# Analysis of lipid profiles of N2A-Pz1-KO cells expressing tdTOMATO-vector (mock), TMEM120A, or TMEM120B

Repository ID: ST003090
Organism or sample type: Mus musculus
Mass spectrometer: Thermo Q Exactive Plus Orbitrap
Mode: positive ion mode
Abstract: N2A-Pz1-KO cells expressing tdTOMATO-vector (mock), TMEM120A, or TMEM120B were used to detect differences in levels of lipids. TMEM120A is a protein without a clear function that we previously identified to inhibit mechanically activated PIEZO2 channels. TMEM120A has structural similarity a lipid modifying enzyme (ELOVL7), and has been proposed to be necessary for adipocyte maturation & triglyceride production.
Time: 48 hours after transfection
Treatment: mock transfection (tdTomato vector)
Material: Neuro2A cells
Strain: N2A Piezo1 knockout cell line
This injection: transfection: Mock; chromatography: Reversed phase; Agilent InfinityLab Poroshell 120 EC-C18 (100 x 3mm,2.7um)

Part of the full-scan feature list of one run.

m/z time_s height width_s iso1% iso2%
1175.7007 720 2.4e5 10 67 -
875.3998 720 1.8e5 24 - -
628.4301 720 1.4e5 13 - -
700.5709 720 1.2e5 10 46 -
613.5585 720 9.2e4 11 - -
743.4819 720 8.6e4 18 52 -
862.6233 721 5.2e5 11 - -
383.2913 721 2.5e5 11 39 -
792.5737 721 1.2e5 15 52 -
864.6298 721 8.4e4 10 - -
388.3583 721 3.0e5 10 29 -
349.3287 721 1.1e5 9 - -
449.3208 721 9.1e4 10 - -
393.3136 722 2.4e5 18 26 -
376.3776 722 2.1e5 10 26 -
855.5406 722 1.2e5 36 - -
876.4031 722 8.3e4 20 - -
327.3250 722 1.7e5 11 - -
862.3875 722 1.5e5 22 - -
525.5345 722 1.3e5 14 - -
750.5633 722 1.0e5 16 - -
326.3411 722 9.7e4 14 - -
802.5944 722 7.3e4 27 - -
360.2891 723 5.9e5 10 24 -
348.3253 723 4.2e5 10 - -
721.5002 723 1.3e5 14 41 -
406.3690 723 1.0e5 11 - -
365.2444 723 7.2e4 10 - -
411.3243 723 1.7e5 10 25 -
538.3859 723 1.3e5 11 - -
405.3675 723 1.0e5 10 - -
691.9105 724 1.4e5 11 41 -
673.5266 724 1.3e5 13 - -
334.3072 725 1.6e5 14 - -
552.1958 725 1.0e5 12 40 -
357.3833 725 8.6e4 9 - -
370.3671 725 1.1e5 17 - -
341.2442 726 1.2e5 12 - -
319.2625 726 2.4e5 10 22 -
580.5289 726 1.6e5 9 42 -
692.4121 726 1.1e5 13 - -
534.5085 726 7.6e4 10 - -
776.5784 727 5.1e5 15 53 -
494.5650 727 3.2e5 13 - -
465.4336 727 1.1e5 10 - -
594.5446 727 1.0e5 8 - -
429.3718 727 7.4e4 7 - -
765.5458 727 3.2e5 17 24 -
586.3833 727 7.9e4 17 - -
461.3979 728 2.1e5 15 30 -
818.5894 728 9.6e4 15 - -
814.5412 728 9.6e4 10 46 -
704.6514 728 4.6e5 5 47 11
564.4014 728 4.0e5 19 33 -
464.4301 728 3.6e5 11 - -
597.4114 728 2.3e5 8 45 -
395.3663 728 1.9e5 9 - -
770.5010 728 1.3e5 15 - -
593.4595 728 1.3e5 10 - -
487.4825 728 9.8e4 8 35 -
439.4613 729 1.9e5 9 21 -
495.5683 729 1.3e5 11 - -
738.5628 729 1.3e5 12 - -
388.3775 729 2.6e5 12 26 -
592.4561 730 3.2e5 11 - -
393.3329 730 2.2e5 10 28 -
791.4796 730 8.5e4 12 - -
396.3698 730 7.2e4 10 - -
874.5422 730 7.1e4 15 57 -
398.3732 730 3.1e5 11 28 -
411.4300 730 2.4e5 10 31 -
311.2574 730 1.7e5 17 27 -
383.3299 730 1.5e5 14 - -
371.3510 730 1.4e5 12 - -
876.2889 730 1.4e5 20 45 -
395.3510 730 7.3e4 18 - -
706.5366 731 9.0e4 18 - -
355.3676 731 8.0e4 11 - -
445.4356 731 7.9e4 8 - -
400.3777 731 4.6e5 10 29 -
638.5705 731 3.8e5 13 46 -
312.2890 731 3.2e5 10 - -
747.5157 731 3.0e5 15 46 -
769.4975 731 2.9e5 14 - -
397.4143 731 1.8e5 11 - -
798.5605 731 1.2e5 15 - -
504.4402 731 1.1e5 14 47 -
541.5292 731 1.1e5 11 36 -
442.3260 731 7.8e4 10 - -
697.6567 732 4.3e5 8 50 -
405.2990 732 1.8e5 21 - -
724.5378 732 1.5e5 11 - -
745.5168 732 1.5e5 9 - -
382.3671 732 1.4e5 12 - -
819.3373 732 1.4e5 38 - -
411.2448 732 1.4e5 12 - -
729.5050 732 1.3e5 14 54 -
797.2647 732 9.8e4 30 - -
685.9102 732 8.4e4 7 110 -
321.3146 733 2.6e5 12 24 -
376.2967 733 2.0e5 10 38 -
928.5740 733 1.9e5 18 55 -
396.3940 733 1.8e5 9 29 -
314.3047 733 1.6e5 13 - -
812.5414 733 1.4e5 14 57 -
317.2442 733 1.2e5 6 - -
774.5625 733 9.8e4 15 - -
369.3831 733 6.5e5 11 26 -
422.3595 733 1.9e5 9 39 -
409.3280 733 1.8e5 18 30 -
385.3304 733 1.1e5 16 - -
626.5706 733 9.6e4 10 51 -
760.5459 733 8.9e4 11 - -
523.2988 733 8.5e4 10 - -
811.5137 733 8.2e4 13 - -
676.4898 734 4.7e5 16 42 11
752.5057 734 2.1e5 26 42 -
698.4719 734 9.6e4 13 55 -
898.2703 734 7.1e4 20 - -
744.5135 734 3.9e5 9 - -
375.1558 734 2.3e5 15 - -
337.1043 734 1.8e5 12 - -
387.3460 734 1.6e5 9 - -
352.3202 734 1.0e5 12 - -
810.5114 735 1.5e5 18 - -
802.6515 735 9.6e4 7 51 -
407.3123 735 8.9e4 14 - -
661.5265 735 8.3e4 10 - -
582.4349 735 7.4e4 8 - -
826.5423 735 2.9e5 12 48 -
420.4038 735 2.9e5 11 - -
404.3726 735 2.3e5 13 26 -
365.1351 735 2.2e5 11 24 -
383.3147 735 2.0e5 12 - -
385.3455 735 1.4e5 12 29 -
393.3692 735 9.6e4 11 - -
526.4610 736 2.3e5 18 44 -
840.5588 736 1.4e5 15 - -
367.3562 736 1.2e5 15 - -
425.3593 736 7.7e4 10 - -
304.2603 736 7.6e4 15 - -
456.4039 736 7.1e4 12 - -
376.1592 736 7.1e4 17 - -
796.2612 736 3.0e5 29 - -
831.4975 736 1.4e5 17 43 -
770.5290 736 1.4e5 7 52 -
844.5164 736 1.3e5 13 37 -
544.4563 737 2.9e5 14 36 -
531.4441 737 2.8e5 12 - -
821.5309 737 1.7e5 15 - -
778.5217 737 1.2e5 18 - -
793.3224 737 9.0e4 10 - -
355.3199 737 7.5e4 11 - -
748.5471 737 6.1e5 11 44 12
474.3780 737 1.8e5 10 27 -
330.2455 737 1.5e5 10 - -
494.4558 737 1.3e5 10 - -
939.5938 737 1.2e5 9 81 -
896.2548 737 1.1e5 16 - -
548.4642 737 7.1e4 7 - -
385.2729 738 1.2e5 12 - -
576.4825 738 8.9e4 10 - -
905.5539 738 8.8e4 23 - -
413.3616 738 8.8e4 18 - -
384.3827 738 8.7e4 13 - -
962.6697 738 8.3e4 6 73 -
720.2327 738 7.0e4 9 - -
843.5130 738 2.7e5 15 - -
368.2635 738 8.5e4 38 - -
443.3035 738 8.1e4 22 - -
421.4073 738 7.6e4 10 - -
362.3045 739 5.3e5 10 30 -
516.4250 739 2.2e5 13 36 -
822.5342 739 9.5e4 14 - -
367.2600 739 9.5e4 9 - -
549.4868 739 4.2e5 13 - -
874.2729 739 3.5e5 29 34 -
566.4534 739 1.7e5 15 35 -
368.3514 739 1.0e5 10 - -
665.5896 739 9.3e4 14 - -
435.3436 740 1.0e5 11 - -
738.5267 741 4.7e5 12 51 -
430.3883 741 1.9e5 16 25 -
743.4820 741 1.9e5 11 43 29
550.4902 741 1.6e5 12 21 -
795.5133 741 1.5e5 14 55 -
721.5002 741 1.2e5 13 49 -
773.5321 741 1.1e5 15 - -
879.4953 741 1.2e5 10 48 -
355.2574 741 1.1e5 9 - -
664.5861 742 1.9e5 13 - -
618.4718 742 1.3e5 11 - -
756.4771 742 2.0e5 11 49 -
905.5136 742 8.6e4 21 78 -
791.3059 743 3.0e5 31 35 -
900.5580 743 2.5e5 16 60 -
952.5739 743 1.6e5 22 - -
337.2731 743 7.4e4 15 - -
524.5028 743 7.3e4 16 - -
835.5311 743 5.1e5 22 - -
857.5133 743 4.8e5 13 49 -
376.3777 743 2.0e5 12 - -
903.4955 743 1.2e5 7 47 -
381.3330 743 1.2e5 8 - -
350.3409 743 7.5e4 11 - -
881.5134 744 4.3e5 9 - -
379.3174 744 2.0e5 10 25 -
359.3512 744 1.3e5 11 31 -
723.5160 744 9.0e4 16 - -
339.3251 744 3.6e5 13 - -
859.5323 745 3.8e5 11 54 -
803.5215 745 2.0e5 16 - -
642.4352 745 1.5e5 10 - -
373.3780 745 1.1e5 9 - -
412.3287 745 7.7e4 10 - -
623.5026 745 7.5e4 25 - -
599.5023 745 4.8e5 12 44 12
836.5352 745 2.3e5 17 - -
882.5176 745 2.3e5 10 24 -
703.9088 745 2.0e5 9 100 -
953.5772 745 8.9e4 24 - -
428.3515 746 2.5e5 11 28 -
714.8998 746 1.3e5 7 79 -
652.5862 746 1.0e5 14 - -
712.5127 746 9.7e4 12 - -
841.5775 746 8.4e4 23 - -
830.5752 747 2.4e5 9 - -
904.5504 747 1.8e5 17 - -
830.4927 747 1.0e5 9 - -
314.2763 747 8.4e4 17 - -
848.6053 747 1.9e5 11 - -
340.3282 747 8.6e4 13 - -
883.5718 748 6.3e5 24 31 -
808.5107 748 5.2e5 13 57 -
369.3355 748 1.8e5 11 - -
497.4220 748 1.1e5 8 - -
313.2730 748 3.8e5 17 - -
638.4744 748 3.4e5 13 36 -
508.4263 748 3.1e5 19 - -
411.3255 748 2.4e5 10 - -
338.3047 748 2.3e5 17 22 -
410.3172 748 2.2e5 11 - -
782.4925 748 1.5e5 15 46 -
961.3777 748 1.4e5 30 39 -
831.5785 748 1.3e5 9 - -
762.5629 748 1.3e5 19 - -
649.5178 749 9.6e4 12 - -
477.3680 749 8.2e4 29 - -
466.3793 749 7.5e4 24 - -
610.5757 749 4.9e5 12 - -
847.6020 749 4.3e5 11 - -
927.5769 749 2.2e5 11 - -
717.5527 749 1.6e5 12 46 -
592.3819 749 1.3e5 10 - -
931.5305 749 1.0e5 9 - -
641.5897 750 5.3e5 12 23 -
929.5109 750 2.0e5 10 55 -
602.3695 750 1.8e5 6 61 -
771.5134 750 4.5e5 15 50 -
523.4712 750 1.4e5 14 - -
763.5662 750 7.6e4 11 - -
926.5736 751 4.1e5 12 - -
702.5056 751 3.7e5 20 41 -
591.3786 751 3.6e5 8 71 -
697.5239 751 3.5e5 9 - -
1181.7502 751 2.4e5 11 63 28
522.4419 751 2.3e5 17 - -
450.3569 751 1.9e5 19 34 -
611.5792 751 1.9e5 12 - -
788.5433 751 8.3e4 11 55 -
749.5315 751 7.0e5 15 45 12
762.5171 751 7.4e4 9 - -
755.5547 752 4.0e5 12 44 -
890.6548 752 1.6e5 8 52 -
690.6015 752 7.3e4 11 - -
790.5575 753 6.8e5 16 - -
599.4270 753 5.1e5 11 - -
722.4945 753 1.3e5 10 49 -
698.5272 753 1.2e5 10 - -
445.3667 753 9.4e4 13 - -
705.9256 753 3.9e5 10 78 -
731.5208 753 2.2e5 14 50 -
840.5220 753 1.3e5 22 50 -
823.6022 753 7.7e4 12 - -
817.5766 753 7.2e4 26 - -
742.5596 754 5.4e5 11 46 12
834.5265 754 4.7e5 14 - -
786.6297 754 1.7e5 10 50 -
820.6051 754 1.7e5 11 48 -
569.5404 754 1.0e5 10 - -
782.5891 754 7.2e4 9 - -
571.5496 754 5.5e5 11 21 -
802.5187 755 3.0e5 21 - -
758.5797 755 1.6e5 10 - -
876.6671 755 1.1e5 14 - -
626.2144 755 9.4e4 15 - -
752.5393 755 9.3e4 16 - -
795.5822 755 8.3e4 15 - -
791.5609 755 3.1e5 15 - -
354.3439 755 2.6e5 11 - -
536.5027 755 9.1e4 12 - -
486.4508 755 7.2e4 25 - -
777.5534 756 2.1e5 15 - -
600.4304 756 1.9e5 11 - -
828.5572 756 1.4e5 11 61 -
416.4090 756 1.4e5 10 - -
614.8828 756 9.3e4 9 - -
622.5029 756 8.2e4 13 - -
883.5293 756 2.9e5 18 - -
856.5084 756 7.9e4 12 - -
379.3561 756 7.5e4 15 - -
340.2919 757 5.8e5 15 16 -
664.4900 757 4.4e5 13 - -
794.5795 757 4.3e5 16 - -
716.5205 757 2.6e5 23 - -
393.3329 757 2.2e5 11 - -
814.5576 757 1.4e5 15 - -
647.4633 757 8.3e4 15 - -
765.6097 757 7.8e4 11 - -
628.4560 757 7.6e4 9 - -
912.5661 757 7.2e4 8 - -
636.5912 757 3.4e5 13 45 -
383.3298 757 1.3e5 15 - -
614.3810 757 1.3e5 9 - -
461.3979 757 1.3e5 11 - -
821.5519 757 1.0e5 12 - -
849.5466 757 7.7e4 14 - -
476.4089 757 7.7e4 10 - -
861.5480 758 3.4e5 17 - -
930.5897 758 2.0e5 12 48 -
819.5109 758 1.6e5 13 47 -
833.5124 758 9.2e4 12 - -
867.5761 758 8.9e4 21 - -
408.3099 758 7.4e4 13 - -
431.1778 758 4.9e5 11 27 -
399.3460 758 3.3e5 15 25 -
630.4456 758 3.1e5 11 43 -
665.4936 758 1.8e5 11 - -
748.5100 758 1.2e5 13 49 -
552.4968 758 1.2e5 11 - -
867.5342 758 9.4e4 8 - -
954.5889 758 9.1e4 14 - -
760.5455 758 8.5e4 13 - -
500.4665 758 7.5e4 22 - -
739.5251 759 2.2e5 12 - -
409.3090 759 1.2e5 12 - -
862.6514 759 1.2e5 15 55 -
669.4450 759 8.5e4 10 - -
613.5178 759 7.5e4 9 - -
738.5627 759 5.4e5 13 41 12
720.5159 759 1.6e5 12 - -
585.5230 759 1.4e5 10 40 -
652.5373 759 7.5e4 10 - -
634.4794 760 6.0e5 14 - -
810.5256 760 5.8e5 32 66 -
845.5519 760 3.8e5 11 56 15
862.5511 760 2.1e5 17 - -
822.5271 760 8.2e4 15 - -
395.3987 760 7.6e4 8 - -
463.4329 760 7.1e4 6 - -
433.3300 761 5.1e5 16 33 -
602.5214 761 2.4e5 18 27 -
884.5315 761 1.6e5 18 - -
804.6093 761 1.3e5 26 57 -
699.9258 761 1.1e5 7 95 -
604.3862 761 9.0e4 11 83 -
934.5477 761 7.2e4 10 - -
462.4296 762 1.5e5 12 - -
828.5354 762 1.3e5 19 57 -
601.5180 762 5.3e5 18 - -
723.5393 762 5.2e5 9 43 13
551.5025 762 3.1e5 12 36 -
808.5585 762 2.0e5 12 - -
832.5085 762 1.1e5 12 - -
778.5575 762 9.8e4 29 - -
625.9671 762 7.4e4 43 - -
536.4793 763 3.6e5 11 33 -
654.6016 763 2.5e5 14 60 -
589.5180 763 1.0e5 18 - -
823.5454 763 9.4e4 13 - -
566.4170 763 4.0e5 11 40 -
624.5914 763 1.2e5 10 - -
794.5315 763 1.1e5 13 58 -
413.3767 763 8.2e4 12 - -
745.4969 763 7.7e4 8 - -
435.3589 764 3.4e5 10 36 -
522.4636 764 3.2e5 9 - -
395.3487 764 2.1e5 5 - -
893.5492 764 1.5e5 6 - -
344.2939 764 1.1e5 9 - -
801.5633 764 1.0e5 7 - -
740.5281 764 8.9e4 9 - -
710.6078 764 8.4e4 13 - -
862.5779 764 7.8e4 11 - -
891.2995 764 1.3e5 24 - -
352.3565 764 7.2e4 4 - -
871.5677 765 7.0e5 12 44 16
786.5264 765 5.4e5 19 56 -
373.3667 765 3.2e5 10 - -
740.5427 765 3.0e5 10 41 -
